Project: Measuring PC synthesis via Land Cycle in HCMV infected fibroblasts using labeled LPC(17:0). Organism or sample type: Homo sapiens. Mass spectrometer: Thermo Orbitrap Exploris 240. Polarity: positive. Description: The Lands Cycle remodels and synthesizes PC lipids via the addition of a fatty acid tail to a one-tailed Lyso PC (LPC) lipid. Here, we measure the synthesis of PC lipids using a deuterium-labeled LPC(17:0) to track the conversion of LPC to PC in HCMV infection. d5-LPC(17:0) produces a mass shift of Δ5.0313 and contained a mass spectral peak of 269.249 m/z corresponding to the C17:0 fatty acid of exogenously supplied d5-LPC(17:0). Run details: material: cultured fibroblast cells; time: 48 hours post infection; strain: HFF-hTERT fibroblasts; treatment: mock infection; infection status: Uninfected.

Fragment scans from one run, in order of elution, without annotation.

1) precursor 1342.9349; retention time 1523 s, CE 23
peakList <- data.frame(Mz = c(395.702, 422.891, 584.095, 1142.370),
  int = c(87, 94, 100, 97))

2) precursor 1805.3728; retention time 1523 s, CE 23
peakList <- data.frame(Mz = c(227.212, 271.593, 338.541, 1141.117),
  int = c(90, 82, 92, 100))

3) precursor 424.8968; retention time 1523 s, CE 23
peakList <- data.frame(Mz = c(80.116, 364.090, 379.197, 389.471),
  int = c(97, 85, 94, 100))

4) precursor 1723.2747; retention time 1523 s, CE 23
peakList <- data.frame(Mz = c(162.037, 163.844, 178.840, 207.794, 215.486, 238.614, 315.769, 541.804, 764.551, 1262.640, 1329.185),
  int = c(76, 95, 80, 96, 92, 81, 93, 86, 90, 100, 94))

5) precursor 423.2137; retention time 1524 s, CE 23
peakList <- data.frame(Mz = c(56.178, 63.716, 67.338, 68.611, 74.256, 74.415, 77.678, 80.532, 125.288, 140.211, 169.412, 208.308, 277.617, 423.213),
  int = c(10, 10, 9, 9, 9, 9, 9, 9, 11, 9, 9, 9, 9, 100))

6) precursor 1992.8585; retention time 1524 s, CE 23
peakList <- data.frame(Mz = c(260.991, 283.147, 361.352, 370.671, 836.019, 1114.276, 1243.286, 1407.429),
  int = c(90, 97, 88, 93, 100, 90, 96, 90))

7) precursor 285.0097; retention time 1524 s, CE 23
peakList <- data.frame(Mz = c(50.061, 208.101, 222.273, 260.073),
  int = c(79, 98, 90, 100))

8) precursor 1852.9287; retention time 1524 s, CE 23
peakList <- data.frame(Mz = c(178.091, 191.545, 311.177, 399.318, 489.390, 671.159, 796.414, 963.310, 1147.206, 1525.698),
  int = c(79, 90, 83, 75, 81, 87, 81, 82, 85, 100))

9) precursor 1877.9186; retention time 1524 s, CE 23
peakList <- data.frame(Mz = c(881.297, 1354.805, 1440.334, 1479.182, 1483.213),
  int = c(81, 72, 100, 84, 80))

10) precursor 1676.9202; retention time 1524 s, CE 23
peakList <- data.frame(Mz = c(179.316, 182.710, 191.373, 202.066, 293.461, 294.217, 326.820, 401.681, 494.488, 642.724, 716.867, 812.979, 878.386, 1518.310),
  int = c(79, 79, 75, 81, 76, 100, 81, 83, 86, 84, 77, 88, 78, 87))

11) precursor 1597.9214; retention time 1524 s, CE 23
peakList <- data.frame(Mz = c(165.096, 218.740, 243.510, 250.605, 312.912, 354.030, 354.167, 414.049, 483.727, 931.185, 1445.387),
  int = c(84, 77, 68, 100, 68, 68, 75, 83, 77, 81, 85))

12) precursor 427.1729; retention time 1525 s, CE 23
peakList <- data.frame(Mz = c(98.969, 99.105, 150.956, 340.341, 397.919, 427.173),
  int = c(17, 16, 17, 17, 17, 100))

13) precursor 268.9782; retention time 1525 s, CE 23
peakList <- data.frame(Mz = c(105.881, 143.968, 255.264),
  int = c(100, 99, 96))

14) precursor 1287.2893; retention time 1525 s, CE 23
peakList <- data.frame(Mz = c(163.131, 168.210, 207.887, 426.818, 470.557, 1080.609),
  int = c(78, 100, 80, 83, 78, 88))

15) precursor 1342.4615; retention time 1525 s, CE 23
peakList <- data.frame(Mz = c(186.931, 271.823, 375.696, 521.917),
  int = c(100, 82, 71, 72))

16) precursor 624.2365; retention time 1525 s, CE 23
peakList <- data.frame(Mz = c(123.969, 124.991, 239.096, 295.104, 300.342, 328.780, 369.123, 392.444, 407.304),
  int = c(61, 60, 100, 94, 75, 69, 71, 67, 70))

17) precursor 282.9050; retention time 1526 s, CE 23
peakList <- data.frame(Mz = c(74.934, 202.255, 205.018),
  int = c(100, 100, 88))

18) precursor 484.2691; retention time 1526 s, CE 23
peakList <- data.frame(Mz = c(58.900, 60.090, 181.979, 209.145, 313.989, 411.469),
  int = c(86, 94, 90, 88, 99, 100))

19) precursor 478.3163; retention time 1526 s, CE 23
peakList <- data.frame(Mz = c(80.912, 94.080, 354.863, 399.160),
  int = c(100, 95, 94, 98))

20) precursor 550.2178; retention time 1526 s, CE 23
peakList <- data.frame(Mz = c(69.094, 91.944, 146.156, 202.066, 267.793, 386.719),
  int = c(65, 65, 68, 100, 68, 71))

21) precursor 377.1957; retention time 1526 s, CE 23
peakList <- data.frame(Mz = c(69.903, 88.978, 122.898, 201.070, 202.066, 231.770, 268.164),
  int = c(52, 87, 59, 55, 100, 54, 59))

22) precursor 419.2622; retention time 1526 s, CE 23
peakList <- data.frame(Mz = c(70.948, 161.069, 226.879, 299.809),
  int = c(86, 93, 97, 100))

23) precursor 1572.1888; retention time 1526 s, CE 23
peakList <- data.frame(Mz = c(185.114, 187.044, 191.361, 199.157, 245.555, 302.742, 314.587, 874.882, 1065.335, 1161.790, 1238.826, 1440.061),
  int = c(96, 91, 89, 84, 77, 84, 81, 94, 86, 89, 100, 93))

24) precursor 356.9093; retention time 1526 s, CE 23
peakList <- data.frame(Mz = c(64.985, 73.047, 160.967, 182.169, 287.006, 333.191, 334.241),
  int = c(61, 84, 57, 56, 100, 58, 58))

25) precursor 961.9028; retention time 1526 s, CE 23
peakList <- data.frame(Mz = c(134.213, 152.731, 282.995, 357.370, 457.830),
  int = c(71, 71, 79, 67, 100))

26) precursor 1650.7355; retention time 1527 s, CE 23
peakList <- data.frame(Mz = c(152.343, 180.454, 211.096, 350.859, 453.265, 564.366, 626.385, 698.133, 1066.283),
  int = c(100, 75, 83, 88, 92, 83, 85, 91, 88))

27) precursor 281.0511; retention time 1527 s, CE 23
peakList <- data.frame(Mz = c(60.086, 74.989, 76.945, 124.066, 130.009, 132.941, 141.147, 181.009, 267.241, 281.052),
  int = c(69, 59, 60, 68, 61, 69, 57, 63, 60, 100))

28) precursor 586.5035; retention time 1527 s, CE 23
peakList <- data.frame(Mz = c(119.079, 170.090, 176.106, 282.258, 511.421),
  int = c(81, 96, 94, 80, 100))

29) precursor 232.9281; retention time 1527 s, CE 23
peakList <- data.frame(Mz = c(51.167, 52.867, 55.294, 62.876, 78.433, 79.211, 101.744, 142.563, 159.629, 169.468),
  int = c(92, 100, 91, 83, 93, 89, 83, 84, 94, 87))

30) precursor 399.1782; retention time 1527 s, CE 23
peakList <- data.frame(Mz = c(54.923, 202.065, 384.904, 399.178),
  int = c(2, 4, 3, 100))

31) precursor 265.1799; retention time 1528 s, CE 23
peakList <- data.frame(Mz = c(51.045, 94.105, 115.950, 226.030, 265.180),
  int = c(20, 24, 22, 27, 100))

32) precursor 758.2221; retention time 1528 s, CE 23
peakList <- data.frame(Mz = c(149.045, 221.085, 225.043, 239.095, 281.051, 295.104, 299.062, 341.018, 355.070, 359.029, 415.036, 429.089, 503.108, 758.220),
  int = c(14, 24, 15, 21, 48, 8, 100, 10, 49, 38, 43, 74, 73, 9))

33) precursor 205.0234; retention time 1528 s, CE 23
peakList <- data.frame(Mz = c(176.149, 205.023),
  int = c(11, 100))

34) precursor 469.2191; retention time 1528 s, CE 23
peakList <- data.frame(Mz = c(58.748, 60.343, 72.322, 79.806, 105.802, 123.846, 139.249, 159.289, 265.305, 293.426, 469.219),
  int = c(25, 24, 28, 22, 23, 22, 24, 24, 22, 31, 100))

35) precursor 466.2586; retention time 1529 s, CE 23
peakList <- data.frame(Mz = c(64.684, 74.612, 118.486, 136.958, 142.818, 170.718, 197.332, 362.535, 440.111),
  int = c(88, 83, 94, 91, 93, 100, 81, 92, 86))

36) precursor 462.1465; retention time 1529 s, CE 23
peakList <- data.frame(Mz = c(53.997, 82.873, 244.295, 247.765),
  int = c(84, 87, 100, 90))

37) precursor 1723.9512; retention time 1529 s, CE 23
peakList <- data.frame(Mz = c(174.664, 176.424, 529.386, 1128.820),
  int = c(84, 85, 85, 100))

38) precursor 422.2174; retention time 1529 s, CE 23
peakList <- data.frame(Mz = c(50.838, 53.608, 59.209, 70.043, 91.830, 118.867, 229.735, 295.582),
  int = c(71, 81, 81, 93, 94, 76, 100, 74))

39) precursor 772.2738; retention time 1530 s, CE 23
peakList <- data.frame(Mz = c(140.873, 151.883, 164.042, 176.205, 239.095, 400.302, 714.689),
  int = c(64, 70, 66, 70, 100, 73, 73))

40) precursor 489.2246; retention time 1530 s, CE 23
peakList <- data.frame(Mz = c(69.017, 145.010, 165.792, 186.798, 188.180, 259.902, 451.703, 467.807, 489.225),
  int = c(8, 8, 8, 8, 7, 8, 8, 8, 100))

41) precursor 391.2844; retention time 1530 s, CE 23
peakList <- data.frame(Mz = c(182.116, 330.068, 375.333),
  int = c(100, 83, 91))

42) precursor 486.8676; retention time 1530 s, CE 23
peakList <- data.frame(Mz = c(119.085, 159.146, 173.216, 236.864, 242.274),
  int = c(80, 94, 100, 83, 88))

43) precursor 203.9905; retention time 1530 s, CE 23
peakList <- data.frame(Mz = c(63.942, 199.823, 203.990),
  int = c(14, 17, 100))

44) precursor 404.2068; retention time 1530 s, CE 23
peakList <- data.frame(Mz = c(115.291, 121.867, 140.059, 140.208, 169.335, 216.545),
  int = c(89, 83, 88, 100, 96, 81))

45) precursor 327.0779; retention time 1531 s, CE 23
peakList <- data.frame(Mz = c(77.954, 78.893, 118.841, 134.995, 325.106, 327.079),
  int = c(30, 33, 32, 29, 34, 100))

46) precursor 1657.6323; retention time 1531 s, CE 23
peakList <- data.frame(Mz = c(180.466, 183.532, 212.109, 226.495, 455.894, 913.762, 1067.223, 1352.194),
  int = c(78, 78, 86, 100, 100, 95, 87, 98))

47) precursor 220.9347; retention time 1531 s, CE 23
peakList <- data.frame(Mz = c(50.990, 69.016, 89.076, 90.977, 120.855, 139.969),
  int = c(17, 20, 19, 100, 23, 17))

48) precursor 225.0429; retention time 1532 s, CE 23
peakList <- data.frame(Mz = c(80.031, 88.091, 92.916, 202.065, 225.043),
  int = c(40, 36, 37, 56, 100))

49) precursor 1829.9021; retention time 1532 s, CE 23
peakList <- data.frame(Mz = c(163.760, 168.549, 208.922, 234.948, 292.959, 468.844, 1142.133),
  int = c(96, 87, 100, 86, 99, 100, 97))

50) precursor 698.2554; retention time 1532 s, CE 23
peakList <- data.frame(Mz = c(198.910, 221.085, 239.096, 295.103, 369.121, 503.027, 533.033, 585.647, 593.644),
  int = c(35, 49, 53, 99, 100, 45, 43, 49, 37))

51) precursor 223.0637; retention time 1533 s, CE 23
peakList <- data.frame(Mz = c(49.952, 51.969, 206.139, 223.064),
  int = c(14, 15, 13, 100))

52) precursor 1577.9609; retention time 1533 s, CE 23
peakList <- data.frame(Mz = c(228.939, 441.266, 912.792, 1019.292, 1042.994, 1210.632, 1212.650),
  int = c(82, 83, 82, 81, 92, 100, 93))

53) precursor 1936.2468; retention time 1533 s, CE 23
peakList <- data.frame(Mz = c(168.280, 272.297, 283.493, 295.241, 354.563, 362.150, 376.074, 460.509, 494.767, 843.903, 1054.180, 1323.251, 1549.283),
  int = c(66, 70, 75, 65, 66, 70, 73, 73, 71, 100, 74, 87, 73))

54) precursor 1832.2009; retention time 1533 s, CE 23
peakList <- data.frame(Mz = c(172.023, 184.055, 243.270, 246.949, 308.245, 370.419, 383.471, 879.556, 1757.036),
  int = c(78, 81, 80, 82, 86, 79, 85, 99, 100))

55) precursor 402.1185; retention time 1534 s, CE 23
peakList <- data.frame(Mz = c(52.905, 93.899, 94.116, 193.073, 239.996, 247.966),
  int = c(78, 90, 82, 80, 81, 100))

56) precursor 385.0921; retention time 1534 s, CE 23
peakList <- data.frame(Mz = c(140.950, 184.882, 196.183, 385.091),
  int = c(18, 16, 17, 100))

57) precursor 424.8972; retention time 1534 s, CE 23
peakList <- data.frame(Mz = c(79.042, 299.845, 320.652),
  int = c(93, 99, 100))

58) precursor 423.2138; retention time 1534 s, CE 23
peakList <- data.frame(Mz = c(179.087, 293.993, 340.828, 423.213),
  int = c(8, 8, 9, 100))

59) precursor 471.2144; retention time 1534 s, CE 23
peakList <- data.frame(Mz = c(185.205, 209.221, 222.917, 471.214),
  int = c(22, 21, 21, 100))

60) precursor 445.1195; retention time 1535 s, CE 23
peakList <- data.frame(Mz = c(102.881, 177.087, 178.893, 231.929, 267.778, 295.315, 317.107, 324.784, 326.060, 359.027),
  int = c(37, 31, 32, 35, 34, 36, 34, 35, 39, 100))
